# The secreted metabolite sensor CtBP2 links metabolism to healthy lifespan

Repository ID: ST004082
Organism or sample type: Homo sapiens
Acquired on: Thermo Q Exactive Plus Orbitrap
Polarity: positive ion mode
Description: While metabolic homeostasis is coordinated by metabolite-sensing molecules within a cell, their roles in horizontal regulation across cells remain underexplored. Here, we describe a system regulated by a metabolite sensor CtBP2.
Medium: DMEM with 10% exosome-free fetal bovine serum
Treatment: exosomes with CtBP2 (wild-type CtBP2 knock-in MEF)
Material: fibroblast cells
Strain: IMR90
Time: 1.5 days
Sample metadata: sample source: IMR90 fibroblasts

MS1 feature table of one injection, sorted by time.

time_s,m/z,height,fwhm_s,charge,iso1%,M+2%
442,215.081,1.1e4,3,-,-,-
443,364.663,1.3e4,4,2,23,-
443,244.202,5.0e4,3,1,16,-
443,157.086,1.2e4,32,-,-,-
444,104.071,2.7e4,2,-,-,-
444,189.087,1.3e4,13,-,-,-
444,522.220,5.0e4,4,3,75,-
445,378.168,3.0e4,4,2,40,-
446,115.578,3.1e4,2,-,-,-
446,85.028,1.8e4,2,-,-,-
446,237.123,1.2e4,3,-,-,-
447,145.049,1.1e5,2,1,13,-
447,115.578,6.7e4,2,-,-,-
447,139.083,2.4e4,3,-,-,-
447,112.050,1.9e4,3,-,-,-
447,487.178,1.2e4,2,-,-,-
447,92.576,1.2e4,2,-,-,-
447,127.039,5.3e4,2,1,7,-
448,381.200,1.0e5,4,2,47,-
448,85.028,8.1e4,3,1,5,-
448,91.039,3.0e4,2,-,-,-
448,244.609,2.7e4,3,-,-,-
448,163.084,2.0e4,4,-,-,-
448,97.028,1.7e4,4,-,-,-
448,219.134,4.1e4,7,1,15,-
448,377.688,2.7e4,4,2,39,-
448,163.060,2.5e4,3,-,-,-
448,264.623,2.0e4,3,-,-,-
449,203.102,7.1e4,5,1,9,-
449,254.161,1.8e4,6,-,-,-
449,99.044,1.4e4,23,-,-,-
449,201.102,1.2e4,34,-,-,-
450,215.128,1.8e4,42,-,-,-
450,141.091,1.2e4,3,-,-,-
450,207.079,1.8e4,3,-,-,-
451,241.154,5.5e4,12,1,13,-
451,378.660,4.4e4,4,2,39,-
451,244.154,3.5e4,3,1,11,-
451,385.668,5.1e4,4,2,38,-
451,230.113,2.1e4,3,1,11,-
452,69.113,3.9e4,6,-,-,-
452,115.075,1.3e4,41,-,-,-
452,217.154,3.1e4,5,1,11,-
453,204.098,9.7e4,4,1,8,-
453,234.170,1.8e4,3,-,-,-
453,150.969,1.1e5,33,1,1,-
453,218.211,6.4e4,3,1,13,-
453,137.029,4.4e4,2,1,16,14
453,168.979,2.9e4,31,-,-,-
453,205.073,2.6e4,3,2,20,-
453,119.019,2.5e4,2,-,-,-
453,147.113,2.0e4,2,-,-,-
453,156.077,1.5e4,2,-,-,-
453,151.045,1.5e4,2,-,-,-
453,175.119,1.4e4,2,-,-,-
453,104.107,1.2e4,2,-,-,-
454,224.128,2.7e4,31,1,12,-
454,156.042,2.5e4,2,-,-,-
454,222.097,1.4e4,3,-,-,-
454,504.585,3.5e4,4,3,83,-
454,228.232,3.2e4,4,1,16,-
455,267.145,1.3e5,3,1,12,-
455,248.149,8.0e4,3,1,11,-
455,393.665,1.8e4,3,2,30,-
455,141.091,1.2e4,7,-,-,-
455,258.206,3.0e4,3,-,-,-
456,318.129,3.0e4,4,1,17,-
456,118.086,1.1e5,9,-,-,-
456,215.139,5.2e4,6,1,12,-
456,258.108,1.5e4,3,-,-,-
457,413.189,2.2e4,3,2,26,-
457,222.170,1.1e4,31,-,-,-
457,381.124,6.1e4,3,1,13,-
457,134.044,4.9e4,3,-,-,-
457,173.055,1.5e4,3,-,-,-
457,192.063,1.5e4,3,-,-,-
457,240.608,1.4e4,4,2,37,-
457,136.062,1.2e4,3,-,-,-
457,113.059,1.1e4,8,-,-,-
458,812.086,1.9e4,3,-,-,-
458,118.086,1.4e5,2,-,-,-
458,218.113,8.6e4,3,1,10,4
458,395.140,4.2e4,2,-,-,-
458,242.284,3.0e4,4,1,22,-
458,167.013,2.9e4,41,-,-,-
458,187.071,1.8e4,2,-,-,-
459,217.118,6.8e4,4,1,8,12
459,409.156,3.0e4,2,-,-,-
459,148.060,1.9e4,3,-,-,-
459,84.044,1.3e4,4,-,-,-
459,230.113,3.3e4,5,-,-,-
459,233.149,3.2e4,4,1,10,-
459,427.148,2.9e4,3,-,-,-
459,826.102,1.7e4,3,-,-,-
459,378.660,1.3e4,4,2,38,-
459,206.079,1.2e4,3,-,-,-
460,258.206,1.5e5,3,1,14,-
460,72.081,1.1e5,2,-,-,-
460,282.119,8.5e4,3,1,11,-
460,187.071,7.7e4,2,1,6,-
